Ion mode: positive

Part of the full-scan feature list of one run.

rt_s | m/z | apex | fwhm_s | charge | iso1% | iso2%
3 | 114.972 | 1.4e1 | 6 | - | - | -
6 | 142.960 | 1.6e1 | 6 | - | - | -
7 | 241.877 | 1.0e1 | 4 | - | - | -
7 | 118.945 | 7.1e0 | 5 | - | - | -
8 | 158.003 | 2.2e1 | 12 | - | - | -
8 | 236.928 | 7.1e0 | 5 | - | - | -
8 | 112.958 | 1.1e1 | 5 | - | - | -
8 | 100.938 | 6.1e0 | 3 | - | - | -
10 | 143.963 | 2.1e1 | 13 | - | - | -
10 | 114.976 | 1.6e1 | 3 | - | - | -
12 | 106.996 | 6.1e0 | 7 | - | - | -
13 | 118.949 | 1.1e1 | 9 | - | - | -
14 | 297.066 | 9.1e0 | 4 | - | - | -
15 | 157.999 | 2.3e1 | 4 | - | - | -
15 | 112.956 | 1.2e1 | 4 | - | - | -
16 | 208.933 | 6.1e0 | 3 | - | - | -
18 | 140.964 | 8.1e0 | 4 | - | - | -
18 | 135.948 | 1.5e1 | 5 | - | - | -
18 | 100.943 | 8.1e0 | 4 | - | - | -
19 | 114.981 | 7.6e0 | 4 | - | - | -
20 | 182.973 | 1.7e1 | 3 | - | - | -
20 | 115.967 | 7.1e0 | 4 | - | - | -
20 | 117.941 | 2.0e1 | 4 | - | - | -
23 | 118.952 | 1.0e1 | 3 | - | - | -
24 | 143.964 | 2.5e1 | 7 | - | - | -
24 | 158.002 | 2.0e1 | 7 | - | - | -
24 | 163.946 | 9.1e0 | 4 | - | - | -
24 | 154.965 | 7.1e0 | 5 | - | - | -
24 | 146.941 | 6.0e0 | 6 | - | - | -
25 | 117.939 | 2.3e1 | 8 | - | - | -
26 | 130.011 | 1.0e1 | 8 | - | - | -
27 | 107.000 | 8.1e0 | 6 | - | - | -
27 | 135.949 | 1.7e1 | 5 | - | - | -
28 | 184.978 | 6.3e0 | 4 | - | - | -
28 | 130.969 | 4.3e1 | 17 | - | - | -
29 | 258.883 | 1.1e1 | 3 | - | - | -
31 | 113.968 | 4.9e1 | 14 | - | - | -
31 | 193.922 | 7.1e0 | 4 | - | - | -
31 | 241.878 | 8.1e0 | 4 | - | - | -
32 | 118.946 | 1.9e1 | 3 | - | - | -
32 | 107.954 | 1.1e1 | 6 | - | - | -
32 | 102.015 | 1.0e1 | 5 | - | - | -
32 | 106.994 | 8.1e0 | 7 | - | - | -
32 | 182.958 | 8.1e0 | 6 | - | - | -
32 | 140.993 | 7.1e0 | 2 | - | - | -
33 | 143.959 | 2.1e1 | 7 | - | - | -
33 | 158.000 | 1.9e1 | 5 | - | - | -
34 | 118.949 | 1.5e1 | 3 | - | - | -
34 | 135.949 | 1.4e1 | 6 | - | - | -
34 | 113.966 | 5.9e1 | 8 | - | - | -
35 | 114.973 | 1.2e1 | 8 | - | - | -
36 | 126.963 | 6.1e0 | 6 | - | - | -
36 | 154.964 | 9.7e0 | 4 | - | - | -
37 | 143.963 | 2.0e1 | 9 | - | - | -
37 | 145.931 | 1.7e1 | 3 | - | - | -
39 | 139.966 | 1.2e1 | 3 | - | - | -
40 | 130.971 | 3.4e1 | 4 | - | - | -
41 | 146.165 | 2.6e1 | 5 | - | - | -
42 | 203.921 | 1.8e1 | 3 | - | - | -
42 | 569.804 | 1.1e1 | 3 | - | - | -
42 | 296.929 | 4.4e1 | 3 | - | - | -
42 | 555.811 | 3.0e1 | 2 | - | - | -
42 | 327.884 | 2.9e1 | 4 | - | - | -
42 | 130.024 | 2.4e1 | 4 | - | - | -
43 | 269.941 | 5.6e1 | 3 | - | - | -
43 | 411.908 | 4.5e1 | 3 | - | - | -
43 | 613.824 | 4.3e1 | 3 | - | - | -
43 | 386.898 | 4.2e1 | 4 | - | - | -
43 | 441.855 | 4.1e1 | 3 | - | - | -
43 | 451.876 | 3.2e1 | 4 | - | - | -
43 | 116.991 | 3.0e1 | 3 | - | - | -
43 | 153.039 | 2.1e1 | 3 | - | - | -
43 | 387.859 | 1.9e1 | 4 | - | - | -
43 | 784.740 | 1.8e1 | 4 | - | - | -
43 | 110.686 | 1.4e1 | 3 | - | - | -
43 | 156.017 | 1.4e1 | 5 | - | - | -
43 | 102.033 | 5.6e0 | 5 | - | - | -
43 | 105.008 | 3.8e1 | 4 | 1 | 16 | -
43 | 263.924 | 2.6e1 | 4 | - | - | -
43 | 728.787 | 1.4e1 | 3 | - | - | -
43 | 727.785 | 1.0e1 | 3 | - | - | -
43 | 101.032 | 7.1e0 | 3 | - | - | -
44 | 415.858 | 5.8e1 | 4 | - | - | -
44 | 272.944 | 1.6e1 | 4 | - | - | -
46 | 1066.442 | 5.2e1 | 3 | - | - | -
47 | 916.520 | 5.2e1 | 3 | - | - | -
47 | 1024.441 | 4.6e1 | 4 | - | - | -
47 | 1300.288 | 3.8e1 | 4 | - | - | -
47 | 1250.312 | 5.8e1 | 2 | - | - | -
47 | 999.463 | 5.2e1 | 3 | - | - | -
47 | 988.459 | 4.9e1 | 4 | - | - | -
47 | 1218.324 | 4.8e1 | 3 | - | - | -
47 | 1107.397 | 4.8e1 | 3 | - | - | -
47 | 939.492 | 4.7e1 | 3 | - | - | -
47 | 448.729 | 4.4e1 | 4 | - | - | -
47 | 1374.235 | 4.1e1 | 2 | - | - | -
48 | 1075.424 | 5.4e1 | 3 | 1 | 96 | -
48 | 1275.303 | 4.4e1 | 3 | - | - | -
50 | 109.033 | 1.4e1 | 4 | - | - | -
51 | 120.069 | 3.1e1 | 3 | - | - | -
52 | 252.972 | 2.7e1 | 4 | - | - | -
52 | 247.053 | 2.6e1 | 4 | - | - | -
52 | 130.971 | 1.8e1 | 4 | - | - | -
52 | 177.062 | 4.2e1 | 3 | - | - | -
52 | 118.091 | 3.9e1 | 3 | - | - | -
56 | 133.065 | 4.3e1 | 2 | - | - | -
56 | 115.040 | 4.1e1 | 4 | - | - | -
56 | 385.071 | 4.1e1 | 3 | - | - | -
57 | 109.033 | 5.4e1 | 3 | - | - | -
57 | 112.052 | 2.5e1 | 3 | - | - | -
57 | 204.082 | 2.5e1 | 4 | - | - | -
57 | 143.035 | 1.8e1 | 8 | - | - | -
57 | 225.014 | 1.8e1 | 3 | - | - | -
57 | 106.055 | 1.1e1 | 4 | - | - | -
57 | 836.061 | 4.3e1 | 4 | - | - | -
57 | 382.690 | 2.7e1 | 3 | - | - | -
57 | 360.132 | 2.5e1 | 4 | - | - | -
57 | 128.041 | 2.2e1 | 4 | - | - | -
58 | 146.094 | 4.0e1 | 2 | - | - | -
58 | 673.126 | 3.0e1 | 3 | - | - | -
58 | 838.055 | 1.9e1 | 3 | - | - | -
58 | 305.121 | 1.7e1 | 7 | - | - | -
58 | 378.006 | 1.3e1 | 5 | - | - | -
58 | 432.991 | 2.8e1 | 4 | - | - | -
59 | 494.985 | 4.6e1 | 7 | - | - | -
59 | 500.992 | 2.5e1 | 2 | - | - | -
59 | 875.013 | 1.7e1 | 2 | - | - | -
59 | 530.024 | 1.1e1 | 5 | - | - | -
60 | 277.954 | 5.5e1 | 3 | - | - | -
60 | 517.961 | 7.6e0 | 3 | - | - | -
60 | 126.972 | 6.5e0 | 8 | - | - | -
62 | 285.897 | 8.1e0 | 5 | - | - | -
62 | 175.120 | 6.8e0 | 3 | - | - | -
63 | 394.963 | 1.4e1 | 3 | - | - | -
63 | 109.034 | 6.1e0 | 5 | - | - | -
63 | 130.973 | 1.2e1 | 4 | - | - | -
64 | 264.015 | 2.0e1 | 3 | - | - | -
64 | 116.074 | 9.1e0 | 6 | - | - | -
64 | 292.998 | 2.4e1 | 3 | - | - | -
65 | 366.084 | 9.1e0 | 3 | - | - | -
65 | 176.993 | 6.1e0 | 5 | - | - | -
66 | 277.023 | 5.3e1 | 8 | - | - | -
66 | 322.957 | 3.5e1 | 11 | - | - | -
66 | 321.949 | 3.2e1 | 3 | - | - | -
66 | 102.063 | 1.1e1 | 7 | - | - | -
67 | 275.980 | 2.8e1 | 6 | - | - | -
67 | 128.955 | 1.8e1 | 8 | - | - | -
67 | 531.023 | 1.8e1 | 3 | - | - | -
67 | 130.054 | 3.9e1 | 6 | - | - | -
67 | 205.948 | 2.9e1 | 6 | - | - | -
67 | 265.008 | 1.8e1 | 3 | - | - | -
70 | 365.092 | 2.8e1 | 4 | - | - | -
71 | 277.105 | 1.8e1 | 3 | - | - | -
71 | 145.946 | 1.0e1 | 3 | - | - | -
71 | 145.951 | 7.9e0 | 4 | - | - | -
72 | 128.955 | 2.7e1 | 10 | - | - | -
72 | 154.968 | 6.1e0 | 4 | - | - | -
73 | 113.969 | 3.1e1 | 14 | - | - | -
73 | 130.008 | 1.0e1 | 4 | - | - | -
74 | 130.012 | 6.1e0 | 3 | - | - | -
74 | 130.969 | 2.4e1 | 8 | - | - | -
75 | 277.095 | 3.3e1 | 4 | - | - | -
75 | 142.967 | 5.7e0 | 4 | - | - | -
76 | 152.056 | 1.8e1 | 6 | - | - | -
76 | 102.063 | 6.0e0 | 7 | - | - | -
76 | 217.948 | 1.0e1 | 6 | - | - | -
77 | 114.975 | 1.2e1 | 7 | - | - | -
77 | 241.967 | 1.4e1 | 4 | - | - | -
77 | 460.169 | 1.1e1 | 3 | - | - | -
78 | 115.045 | 1.9e1 | 5 | - | - | -
78 | 101.027 | 1.9e1 | 5 | - | - | -
78 | 247.043 | 1.4e1 | 3 | - | - | -
78 | 136.066 | 3.4e1 | 4 | - | - | -
78 | 261.048 | 3.1e1 | 4 | - | - | -
79 | 365.071 | 1.7e1 | 5 | - | - | -
79 | 127.040 | 1.0e1 | 3 | - | - | -
79 | 148.059 | 2.1e1 | 8 | - | - | -
79 | 130.058 | 1.8e1 | 3 | - | - | -
79 | 117.940 | 1.0e1 | 6 | - | - | -
80 | 124.043 | 3.3e1 | 3 | - | - | -
80 | 128.952 | 2.7e1 | 7 | - | - | -
80 | 142.963 | 7.1e0 | 4 | - | - | -
80 | 157.999 | 1.2e1 | 4 | - | - | -
80 | 130.017 | 7.6e0 | 3 | - | - | -
81 | 263.009 | 2.9e1 | 6 | - | - | -
81 | 242.985 | 2.7e1 | 3 | - | - | -
81 | 275.984 | 1.1e1 | 3 | - | - | -
82 | 141.961 | 5.1e1 | 19 | - | - | -
82 | 113.027 | 1.7e1 | 4 | - | - | -
82 | 297.083 | 7.1e0 | 4 | - | - | -
83 | 285.945 | 1.0e1 | 6 | - | - | -
83 | 128.036 | 7.1e0 | 5 | - | - | -
84 | 260.961 | 1.4e1 | 7 | - | - | -
84 | 111.004 | 5.3e0 | 5 | - | - | -
84 | 143.963 | 1.6e1 | 15 | - | - | -
84 | 147.078 | 1.5e1 | 5 | - | - | -
85 | 175.025 | 1.6e1 | 5 | - | - | -
85 | 112.971 | 6.1e0 | 4 | - | - | -
86 | 104.058 | 2.5e1 | 5 | - | - | -
86 | 114.969 | 8.1e0 | 4 | - | - | -
88 | 461.941 | 3.7e1 | 3 | - | - | -
88 | 130.971 | 2.2e1 | 4 | - | - | -
88 | 125.026 | 5.8e1 | 3 | - | - | -
88 | 462.950 | 5.7e1 | 2 | - | - | -
88 | 405.960 | 4.9e1 | 2 | - | - | -
88 | 130.054 | 1.4e1 | 4 | - | - | -
88 | 189.037 | 1.4e1 | 3 | - | - | -
88 | 115.044 | 1.2e1 | 2 | - | - | -
89 | 227.011 | 5.8e1 | 3 | - | - | -
89 | 141.018 | 3.1e1 | 3 | - | - | -
89 | 673.123 | 2.3e1 | 5 | - | - | -
89 | 514.088 | 6.1e0 | 7 | - | - | -
89 | 148.057 | 1.7e1 | 7 | - | - | -
89 | 407.132 | 1.0e1 | 5 | - | - | -
90 | 263.943 | 4.1e1 | 5 | - | - | -
90 | 147.031 | 3.8e1 | 4 | - | - | -
90 | 230.984 | 3.4e1 | 6 | - | - | -
90 | 201.956 | 3.4e1 | 5 | - | - | -
90 | 175.021 | 2.7e1 | 4 | - | - | -
90 | 291.951 | 1.8e1 | 5 | - | - | -
90 | 433.947 | 1.1e1 | 4 | - | - | -
90 | 210.066 | 8.1e0 | 3 | - | - | -
90 | 201.952 | 3.6e1 | 6 | - | - | -
90 | 104.111 | 1.2e1 | 8 | - | - | -
91 | 198.984 | 7.1e0 | 4 | - | - | -
93 | 143.960 | 1.5e1 | 5 | - | - | -
93 | 230.973 | 7.1e0 | 4 | - | - | -
93 | 158.010 | 1.7e1 | 5 | - | - | -
94 | 128.957 | 2.4e1 | 5 | - | - | -
94 | 153.043 | 1.0e1 | 3 | - | - | -
94 | 229.155 | 1.3e1 | 3 | - | - | -
94 | 135.950 | 6.1e0 | 6 | - | - | -
95 | 130.049 | 3.8e1 | 4 | - | - | -
95 | 130.011 | 1.4e1 | 5 | - | - | -
95 | 170.078 | 1.2e1 | 6 | - | - | -
96 | 158.000 | 1.5e1 | 5 | - | - | -
96 | 203.044 | 8.1e0 | 5 | - | - | -
97 | 211.958 | 2.9e1 | 4 | - | - | -
98 | 228.961 | 5.2e1 | 4 | - | - | -
98 | 292.115 | 9.1e0 | 4 | - | - | -
98 | 115.042 | 7.1e0 | 4 | - | - | -
98 | 130.970 | 3.6e1 | 19 | - | - | -
99 | 140.997 | 8.1e0 | 4 | - | - | -
100 | 107.953 | 6.1e0 | 3 | - | - | -
101 | 124.054 | 2.1e1 | 6 | - | - | -
101 | 127.043 | 9.1e0 | 4 | - | - | -
101 | 102.018 | 8.9e0 | 5 | - | - | -
102 | 117.935 | 9.5e0 | 5 | - | - | -
102 | 135.946 | 9.1e0 | 12 | - | - | -
102 | 112.960 | 8.1e0 | 5 | - | - | -
102 | 142.962 | 6.8e0 | 4 | - | - | -
102 | 186.962 | 1.6e1 | 4 | - | - | -
102 | 145.927 | 1.4e1 | 7 | - | - | -
103 | 166.059 | 3.1e1 | 3 | - | - | -
104 | 101.047 | 6.1e0 | 4 | - | - | -
104 | 259.953 | 6.1e0 | 5 | - | - | -
105 | 128.956 | 3.2e1 | 12 | - | - | -
105 | 322.575 | 1.9e1 | 5 | - | - | -
105 | 172.062 | 1.0e1 | 4 | - | - | -
106 | 130.053 | 3.2e1 | 6 | - | - | -
106 | 381.058 | 7.1e0 | 4 | - | - | -
107 | 112.963 | 6.1e0 | 6 | - | - | -
107 | 104.109 | 6.1e0 | 3 | - | - | -
107 | 106.998 | 6.1e0 | 9 | - | - | -
108 | 117.940 | 1.5e1 | 9 | - | - | -
108 | 281.036 | 1.0e1 | 5 | - | - | -
108 | 330.047 | 3.0e1 | 5 | - | - | -
108 | 130.009 | 1.1e1 | 6 | - | - | -
109 | 130.972 | 3.0e1 | 6 | - | - | -
110 | 104.115 | 6.1e0 | 2 | - | - | -
111 | 158.004 | 2.3e1 | 11 | - | - | -
111 | 145.958 | 8.1e0 | 3 | - | - | -
111 | 129.030 | 6.5e0 | 5 | - | - | -
111 | 229.145 | 3.4e1 | 3 | - | - | -
112 | 111.029 | 7.1e0 | 4 | - | - | -
112 | 143.036 | 6.1e0 | 8 | - | - | -
112 | 119.054 | 2.6e1 | 4 | - | - | -
112 | 102.023 | 1.5e1 | 5 | - | - | -
112 | 172.951 | 6.1e0 | 4 | - | - | -
112 | 161.004 | 6.1e0 | 5 | - | - | -
113 | 130.056 | 4.2e1 | 4 | - | - | -
113 | 119.052 | 4.1e1 | 4 | - | - | -
113 | 538.095 | 2.0e1 | 5 | - | - | -
113 | 471.025 | 1.4e1 | 2 | - | - | -
113 | 124.056 | 6.1e0 | 3 | - | - | -
113 | 307.572 | 5.7e1 | 4 | - | - | -
113 | 355.056 | 3.6e1 | 5 | - | - | -
113 | 269.150 | 3.6e1 | 3 | - | - | -
113 | 217.947 | 3.0e1 | 4 | - | - | -
113 | 188.997 | 2.0e1 | 3 | - | - | -
113 | 538.084 | 1.4e1 | 5 | - | - | -
114 | 217.953 | 3.1e1 | 6 | - | - | -
114 | 241.148 | 2.1e1 | 8 | - | - | -
114 | 115.965 | 1.0e1 | 9 | - | - | -
115 | 186.952 | 1.4e1 | 6 | - | - | -
116 | 170.048 | 5.5e1 | 3 | - | - | -
116 | 307.564 | 1.3e1 | 3 | - | - | -
116 | 169.008 | 3.0e1 | 4 | - | - | -
116 | 130.008 | 1.2e1 | 4 | - | - | -
118 | 322.067 | 7.1e0 | 3 | - | - | -
118 | 260.155 | 1.7e1 | 6 | - | - | -
119 | 128.956 | 3.6e1 | 9 | - | - | -
119 | 202.953 | 7.9e0 | 5 | - | - | -
119 | 104.111 | 6.1e0 | 3 | - | - | -
119 | 141.964 | 5.1e1 | 4 | - | - | -
119 | 308.069 | 5.7e0 | 4 | - | - | -
120 | 130.015 | 2.0e1 | 4 | - | - | -
120 | 219.130 | 1.8e1 | 5 | - | - | -
120 | 112.961 | 1.0e1 | 3 | - | - | -
121 | 142.961 | 6.1e0 | 5 | - | - | -
123 | 288.190 | 1.5e1 | 3 | - | - | -
123 | 114.974 | 1.4e1 | 8 | - | - | -
125 | 113.968 | 4.9e1 | 20 | - | - | -
125 | 112.963 | 1.1e1 | 3 | - | - | -
126 | 111.026 | 1.2e1 | 5 | - | - | -
126 | 307.054 | 7.1e0 | 5 | - | - | -
126 | 261.142 | 2.9e1 | 4 | - | - | -
126 | 117.939 | 1.4e1 | 7 | - | - | -
127 | 128.955 | 3.9e1 | 6 | - | - | -
127 | 155.001 | 6.5e0 | 2 | - | - | -
127 | 158.003 | 2.9e1 | 3 | - | - | -
128 | 335.148 | 6.1e0 | 4 | - | - | -
129 | 111.986 | 9.5e0 | 6 | - | - | -
130 | 230.152 | 1.0e1 | 4 | - | - | -
130 | 100.514 | 8.1e0 | 8 | - | - | -
132 | 102.020 | 1.5e1 | 6 | - | - | -
132 | 568.103 | 4.8e1 | 4 | - | - | -
133 | 143.965 | 1.1e1 | 7 | - | - | -
134 | 145.934 | 1.6e1 | 4 | - | - | -
134 | 130.013 | 1.6e1 | 5 | - | - | -
134 | 179.993 | 7.1e0 | 3 | - | - | -
135 | 160.076 | 5.1e1 | 3 | - | - | -
135 | 306.036 | 1.1e1 | 2 | - | - | -
136 | 186.958 | 2.3e1 | 8 | - | - | -
136 | 151.093 | 1.3e1 | 2 | - | - | -
138 | 166.079 | 6.3e0 | 5 | - | - | -
138 | 110.021 | 7.1e0 | 7 | - | - | -
139 | 158.006 | 3.1e1 | 4 | - | - | -
139 | 111.021 | 1.6e1 | 6 | - | - | -
140 | 159.967 | 1.2e1 | 5 | - | - | -
141 | 186.953 | 2.5e1 | 4 | - | - | -
141 | 286.129 | 1.2e1 | 7 | - | - | -
141 | 117.937 | 7.1e0 | 6 | - | - | -
141 | 131.969 | 6.1e0 | 5 | - | - | -
141 | 141.962 | 4.9e1 | 23 | - | - | -
142 | 114.970 | 1.2e1 | 4 | - | - | -
144 | 217.151 | 3.3e1 | 3 | - | - | -
144 | 179.043 | 1.3e1 | 5 | - | - | -
144 | 111.991 | 1.2e1 | 5 | - | - | -
145 | 100.509 | 7.1e0 | 8 | - | - | -
146 | 328.184 | 3.1e1 | 3 | - | - | -
146 | 130.014 | 1.4e1 | 7 | - | - | -
146 | 337.042 | 1.0e1 | 2 | - | - | -
147 | 159.963 | 1.1e1 | 4 | - | - | -
147 | 166.086 | 7.1e0 | 2 | - | - | -
147 | 117.942 | 7.1e0 | 4 | - | - | -
148 | 154.997 | 9.1e0 | 4 | - | - | -
150 | 158.004 | 3.1e1 | 13 | - | - | -
150 | 186.954 | 2.7e1 | 6 | - | - | -
150 | 111.022 | 1.8e1 | 8 | - | - | -
150 | 215.129 | 9.1e0 | 4 | - | - | -
151 | 112.961 | 1.2e1 | 5 | - | - | -
151 | 110.018 | 9.5e0 | 6 | - | - | -
152 | 111.981 | 1.1e1 | 5 | - | - | -
152 | 102.093 | 6.1e0 | 10 | - | - | -
152 | 130.011 | 1.4e1 | 5 | - | - | -
153 | 131.052 | 5.1e1 | 3 | - | - | -
153 | 107.051 | 1.3e1 | 4 | - | - | -
154 | 130.015 | 1.4e1 | 3 | - | - | -
155 | 398.121 | 7.1e0 | 4 | - | - | -
156 | 311.110 | 2.6e1 | 4 | - | - | -
156 | 137.065 | 2.4e1 | 2 | - | - | -
156 | 179.066 | 1.4e1 | 3 | - | - | -
156 | 116.987 | 7.1e0 | 3 | - | - | -
156 | 130.972 | 4.6e1 | 5 | - | - | -
156 | 159.961 | 6.1e0 | 7 | - | - | -
156 | 143.966 | 6.1e0 | 6 | - | - | -
157 | 100.512 | 7.1e0 | 6 | - | - | -
158 | 120.083 | 1.6e1 | 5 | - | - | -
158 | 112.016 | 9.5e0 | 4 | - | - | -
158 | 111.026 | 1.7e1 | 4 | - | - | -
158 | 137.971 | 6.1e0 | 5 | - | - | -
159 | 169.045 | 1.4e1 | 3 | - | - | -
159 | 372.999 | 5.9e0 | 4 | - | - | -
159 | 404.125 | 1.1e1 | 3 | - | - | -
160 | 195.115 | 1.5e1 | 3 | - | - | -
160 | 166.081 | 1.3e1 | 3 | - | - | -
160 | 117.941 | 9.3e0 | 7 | - | - | -
161 | 111.988 | 1.3e1 | 6 | - | - | -
161 | 117.937 | 1.1e1 | 6 | - | - | -
161 | 142.964 | 7.1e0 | 4 | - | - | -
162 | 154.991 | 7.5e0 | 3 | - | - | -
162 | 145.935 | 1.6e1 | 4 | - | - | -
163 | 143.043 | 8.1e0 | 9 | - | - | -
164 | 130.011 | 2.0e1 | 15 | - | - | -
164 | 201.117 | 1.1e1 | 4 | - | - | -
165 | 156.970 | 7.1e0 | 7 | - | - | -
165 | 171.026 | 1.7e1 | 3 | - | - | -
165 | 120.078 | 6.1e0 | 4 | - | - | -
166 | 111.024 | 2.1e1 | 15 | - | - | -
